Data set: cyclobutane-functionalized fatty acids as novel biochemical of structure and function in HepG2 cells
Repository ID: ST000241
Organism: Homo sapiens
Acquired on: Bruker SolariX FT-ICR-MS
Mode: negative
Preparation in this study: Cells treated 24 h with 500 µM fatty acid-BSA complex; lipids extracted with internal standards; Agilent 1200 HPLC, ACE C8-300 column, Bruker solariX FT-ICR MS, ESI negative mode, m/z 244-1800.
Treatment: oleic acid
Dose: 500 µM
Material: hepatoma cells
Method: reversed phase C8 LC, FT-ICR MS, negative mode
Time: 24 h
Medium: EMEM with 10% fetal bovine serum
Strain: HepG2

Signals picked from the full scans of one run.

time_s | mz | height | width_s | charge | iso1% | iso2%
1509 | 810.530 | 2.0e5 | 17 | 1 | 60 | -
1509 | 599.490 | 1.7e5 | 13 | - | - | -
1509 | 270.188 | 1.5e5 | 14 | 3 | 54 | -
1511 | 810.510 | 2.9e6 | 14 | 1 | 45 | 13
1512 | 254.851 | 5.4e5 | 6 | - | - | -
1512 | 875.543 | 4.5e5 | 9 | 1 | 52 | -
1513 | 901.556 | 3.2e5 | 12 | 1 | 62 | 33
1513 | 738.518 | 2.2e5 | 14 | - | - | -
1513 | 739.478 | 2.1e5 | 10 | - | - | -
1514 | 1575.978 | 1.7e5 | 15 | 1 | 95 | -
1515 | 738.509 | 4.6e5 | 15 | 1 | 46 | -
1515 | 766.490 | 1.6e5 | 5 | - | - | -
1516 | 255.186 | 5.2e5 | 6 | - | - | -
1516 | 246.179 | 3.8e5 | 13 | 3 | 43 | -
1516 | 382.271 | 2.8e5 | 6 | - | - | -
1517 | 738.492 | 6.6e6 | 14 | 1 | 43 | 11
1517 | 760.497 | 2.3e6 | 21 | 1 | 44 | 12
1518 | 863.543 | 2.8e6 | 11 | 1 | 50 | 15
1518 | 1503.968 | 5.2e5 | 10 | 1 | 103 | 57
1518 | 1525.980 | 3.9e5 | 13 | - | - | -
1518 | 833.494 | 1.9e5 | 15 | - | - | -
1518 | 1631.033 | 1.6e5 | 11 | - | - | -
1519 | 254.851 | 1.6e6 | 12 | 3 | 44 | -
1519 | 287.868 | 1.4e5 | 11 | - | - | -
1520 | 1529.988 | 1.7e6 | 10 | 1 | 101 | 49
1520 | 687.507 | 3.0e5 | 9 | 1 | 42 | -
1520 | 1524.035 | 2.4e5 | 11 | 1 | 87 | -
1520 | 382.257 | 2.3e5 | 12 | 2 | 44 | -
1520 | 1629.022 | 2.2e5 | 12 | - | - | -
1520 | 152.913 | 1.6e5 | 12 | - | - | -
1521 | 764.506 | 2.8e7 | 12 | 1 | 47 | 12
1521 | 382.271 | 3.8e5 | 8 | 2 | 50 | -
1521 | 832.491 | 2.5e5 | 16 | - | - | -
1521 | 581.517 | 2.9e5 | 10 | 1 | 47 | -
1521 | 746.497 | 1.4e5 | 13 | - | - | -
1522 | 1526.981 | 3.9e5 | 15 | - | - | -
1522 | 1655.038 | 2.3e5 | 7 | 1 | 73 | -
1522 | 611.479 | 2.2e5 | 18 | - | - | -
1522 | 584.516 | 1.6e5 | 13 | - | - | -
1523 | 1551.988 | 3.5e5 | 13 | 1 | 95 | 64
1524 | 724.315 | 5.3e5 | 8 | 1 | 32 | -
1524 | 838.528 | 2.0e5 | 17 | - | - | -
1525 | 1479.972 | 2.5e5 | 21 | 1 | 84 | -
1526 | 663.508 | 2.0e5 | 21 | - | - | -
1526 | 262.187 | 1.4e5 | 21 | 3 | 59 | -
1527 | 786.511 | 2.7e6 | 24 | 1 | 49 | 11
1527 | 1066.637 | 1.1e6 | 9 | 1 | 69 | 30
1528 | 1040.624 | 6.1e5 | 7 | 1 | 69 | 24
1528 | 1269.702 | 2.2e5 | 9 | 1 | 82 | -
1528 | 824.525 | 1.6e5 | 26 | - | - | -
1528 | 671.069 | 1.5e5 | 94 | - | - | -
1528 | 1453.962 | 1.5e5 | 10 | - | - | -
1529 | 637.493 | 5.7e5 | 17 | 1 | 42 | -
1529 | 916.576 | 3.6e5 | 13 | - | - | -
1529 | 688.479 | 1.3e6 | 13 | 1 | 41 | -
1529 | 715.476 | 2.1e5 | 15 | - | - | -
1531 | 836.524 | 1.3e6 | 13 | 1 | 46 | -
1531 | 915.572 | 4.9e5 | 15 | - | - | -
1532 | 857.589 | 1.7e5 | 11 | - | - | -
1532 | 1501.974 | 1.4e5 | 12 | 1 | 94 | -
1533 | 889.558 | 3.7e6 | 15 | 1 | 56 | 16
1533 | 714.509 | 6.9e5 | 13 | 1 | 43 | -
1533 | 1429.958 | 2.9e5 | 14 | 1 | 73 | 42
1533 | 690.485 | 1.6e5 | 13 | - | - | -
1534 | 775.532 | 3.3e5 | 10 | 1 | 54 | -
1534 | 296.541 | 2.0e5 | 14 | 3 | 58 | -
1534 | 1605.016 | 1.6e5 | 10 | 1 | 76 | -
1535 | 714.493 | 8.6e6 | 13 | 1 | 42 | 11
1535 | 246.851 | 5.3e5 | 6 | - | - | -
1535 | 238.178 | 4.9e5 | 13 | 3 | 40 | -
1535 | 687.483 | 3.1e5 | 12 | - | - | -
1535 | 1277.762 | 2.4e5 | 13 | 1 | 90 | -
1535 | 726.493 | 2.4e5 | 13 | 1 | 67 | -
1535 | 1528.997 | 2.2e5 | 13 | - | - | -
1536 | 1050.644 | 2.9e5 | 8 | 1 | 59 | -
1537 | 1455.974 | 5.5e5 | 14 | - | - | -
1537 | 713.498 | 2.7e5 | 12 | - | - | -
1538 | 752.507 | 9.3e5 | 15 | - | - | -
1538 | 246.851 | 8.8e5 | 3 | - | - | -
1538 | 1251.750 | 1.4e5 | 6 | 1 | 87 | -
1538 | 1527.993 | 2.3e5 | 21 | - | - | -
1538 | 1506.987 | 1.9e5 | 14 | - | - | -
1538 | 807.577 | 1.5e5 | 105 | - | - | -
1539 | 1456.978 | 4.6e5 | 12 | 1 | 46 | 26
1539 | 743.517 | 4.0e5 | 13 | - | - | -
1539 | 1024.630 | 3.6e5 | 8 | 1 | 73 | -
1540 | 1481.986 | 5.8e5 | 10 | 1 | 96 | 53
1540 | 753.511 | 5.1e5 | 13 | 1 | 32 | -
1540 | 1554.005 | 2.1e5 | 13 | 1 | 119 | -
1541 | 740.508 | 1.7e7 | 13 | 1 | 43 | 11
1541 | 246.851 | 9.9e5 | 4 | 3 | 41 | -
1541 | 808.492 | 2.2e5 | 21 | - | - | -
1541 | 827.084 | 1.4e5 | 133 | - | - | -
1542 | 370.270 | 2.5e5 | 13 | 2 | 46 | -
1543 | 812.525 | 2.4e6 | 30 | 1 | 51 | 16
1543 | 246.851 | 1.0e6 | 11 | 3 | 40 | -
1544 | 1532.004 | 1.9e5 | 21 | 1 | 119 | -
1546 | 270.860 | 1.4e5 | 30 | - | - | -
1546 | 852.555 | 6.9e5 | 68 | 1 | 55 | -
1546 | 722.498 | 3.7e5 | 10 | 1 | 51 | -
1546 | 1054.638 | 2.5e5 | 8 | 1 | 79 | -
1549 | 610.531 | 3.6e5 | 12 | 1 | 41 | -
1549 | 857.589 | 1.9e5 | 12 | - | - | -
1549 | 778.521 | 1.6e5 | 15 | - | - | -
1550 | 748.513 | 4.0e5 | 12 | 1 | 54 | -
1550 | 888.551 | 1.6e5 | 10 | - | - | -
1550 | 263.524 | 1.3e5 | 21 | 3 | 51 | -
1551 | 790.521 | 2.8e6 | 22 | 1 | 56 | 13
1552 | 689.523 | 3.2e5 | 12 | - | - | -
1552 | 673.469 | 2.6e5 | 27 | - | - | -
1552 | 1558.012 | 1.6e5 | 8 | 1 | 83 | -
1553 | 978.645 | 5.3e5 | 12 | 1 | 70 | 27
1554 | 816.535 | 3.9e5 | 12 | 1 | 63 | -
1555 | 699.483 | 2.6e5 | 18 | - | - | -
1555 | 666.509 | 1.5e5 | 13 | - | - | -
1555 | 221.853 | 4.3e5 | 4 | - | - | -
1555 | 774.511 | 2.5e5 | 25 | - | - | -
1555 | 636.546 | 2.0e5 | 9 | - | - | -
1555 | 690.526 | 1.8e5 | 11 | - | - | -
1556 | 838.540 | 5.8e5 | 21 | 1 | 58 | 23
1556 | 1004.659 | 2.6e5 | 13 | 1 | 81 | -
1556 | 800.526 | 2.0e5 | 61 | - | - | -
1556 | 778.544 | 1.6e5 | 29 | - | - | -
1557 | 1038.646 | 1.5e5 | 9 | - | - | -
1558 | 665.523 | 8.1e6 | 14 | 1 | 43 | 11
1558 | 255.523 | 4.7e5 | 14 | - | - | -
1558 | 221.853 | 4.7e5 | 11 | 3 | 43 | -
1558 | 1286.020 | 1.7e5 | 6 | - | - | -
1558 | 917.794 | 1.7e5 | 7 | - | - | -
1558 | 891.574 | 1.6e5 | 6 | - | - | -
1558 | 1030.673 | 1.5e5 | 7 | - | - | -
1560 | 856.586 | 2.5e5 | 35 | - | - | -
1560 | 816.601 | 1.4e5 | 7 | - | - | -
1561 | 702.494 | 2.8e5 | 10 | 1 | 33 | -
1561 | 613.494 | 1.8e5 | 16 | - | - | -
1561 | 639.495 | 1.5e5 | 4 | - | - | -
1562 | 1068.653 | 5.4e5 | 8 | 1 | 65 | -
1562 | 1387.018 | 3.7e5 | 16 | - | - | -
1562 | 917.587 | 2.0e5 | 14 | 1 | 57 | -
1563 | 1361.006 | 2.5e5 | 12 | 1 | 112 | 48
1563 | 639.509 | 2.0e6 | 13 | 1 | 40 | 12
1563 | 988.665 | 1.6e5 | 10 | - | - | -
1564 | 728.508 | 9.8e5 | 13 | 1 | 53 | 17
1564 | 752.345 | 5.3e5 | 8 | 1 | 47 | -
1565 | 962.650 | 2.2e5 | 11 | - | - | -
1566 | 1388.020 | 4.6e5 | 13 | 1 | 36 | 21
1566 | 1508.000 | 4.5e5 | 11 | 1 | 89 | -
1566 | 609.547 | 4.3e5 | 11 | - | - | -
1567 | 768.510 | 1.8e5 | 6 | - | - | -
1568 | 255.523 | 1.1e6 | 13 | 3 | 42 | -
1568 | 747.533 | 1.9e5 | 15 | - | - | -
1568 | 963.654 | 1.7e5 | 10 | - | - | -
1569 | 610.551 | 1.9e5 | 13 | - | - | -
1570 | 829.514 | 1.5e5 | 22 | - | - | -
1570 | 766.460 | 1.5e5 | 15 | - | - | -
1571 | 826.540 | 7.5e5 | 64 | - | - | -
1571 | 1052.658 | 1.4e5 | 6 | - | - | -
1572 | 1537.029 | 3.5e5 | 20 | - | - | -
1573 | 992.658 | 1.8e5 | 7 | - | - | -
1573 | 767.563 | 1.7e5 | 21 | - | - | -
1573 | 1526.050 | 1.7e5 | 30 | - | - | -
1574 | 1050.698 | 2.5e5 | 10 | 1 | 59 | -
1574 | 792.517 | 1.5e5 | 11 | - | - | -
1575 | 834.506 | 4.8e5 | 25 | - | - | -
1576 | 792.536 | 1.8e6 | 13 | 1 | 53 | 14
1576 | 255.523 | 1.3e6 | 7 | 3 | 40 | -
1576 | 1469.044 | 3.4e5 | 17 | 1 | 106 | -
1576 | 383.279 | 3.3e5 | 21 | 2 | 45 | -
1576 | 153.316 | 1.5e5 | 21 | - | - | -
1576 | 864.554 | 1.3e5 | 20 | - | - | -
1577 | 766.522 | 2.3e7 | 23 | 1 | 45 | 11
1577 | 1560.027 | 2.7e5 | 10 | 1 | 88 | -
1577 | 1279.778 | 1.7e5 | 7 | - | - | -
1578 | 1534.019 | 1.3e6 | 19 | 1 | 106 | -
1578 | 835.510 | 3.1e5 | 22 | - | - | -
1578 | 747.529 | 2.1e5 | 7 | - | - | -
1578 | 383.265 | 2.0e5 | 21 | 2 | 45 | -
1580 | 1484.002 | 2.9e5 | 13 | 1 | 93 | -
1580 | 247.523 | 1.1e6 | 4 | - | - | -
1580 | 1510.016 | 9.8e5 | 14 | 1 | 125 | -
1580 | 827.544 | 4.3e5 | 64 | - | - | -
1580 | 1556.017 | 2.1e5 | 13 | 1 | 112 | -
1583 | 1558.032 | 1.5e5 | 38 | - | - | -
1584 | 691.538 | 2.9e5 | 21 | 1 | 51 | -
1585 | 788.526 | 2.8e6 | 31 | 1 | 47 | 13
1585 | 247.523 | 2.8e6 | 8 | 3 | 28 | -
1585 | 371.278 | 4.7e5 | 7 | - | - | -
1585 | 1525.041 | 1.8e5 | 33 | - | - | -
1587 | 1194.731 | 5.3e5 | 9 | 1 | 75 | 44
1588 | 810.507 | 5.3e5 | 31 | - | - | -
1588 | 238.850 | 4.9e5 | 7 | - | - | -
1588 | 1506.006 | 1.6e5 | 12 | 1 | 88 | -
1589 | 641.524 | 2.6e5 | 12 | 1 | 40 | -
1589 | 247.858 | 1.6e6 | 4 | - | - | -
1589 | 1532.026 | 6.7e5 | 19 | 1 | 111 | -
1589 | 693.554 | 6.4e5 | 9 | 1 | 54 | 18
1589 | 818.551 | 1.8e5 | 33 | - | - | -
1589 | 690.495 | 1.7e5 | 13 | - | - | -
1590 | 1032.689 | 1.6e6 | 10 | 1 | 59 | 25
1590 | 667.540 | 3.5e5 | 17 | 1 | 49 | -
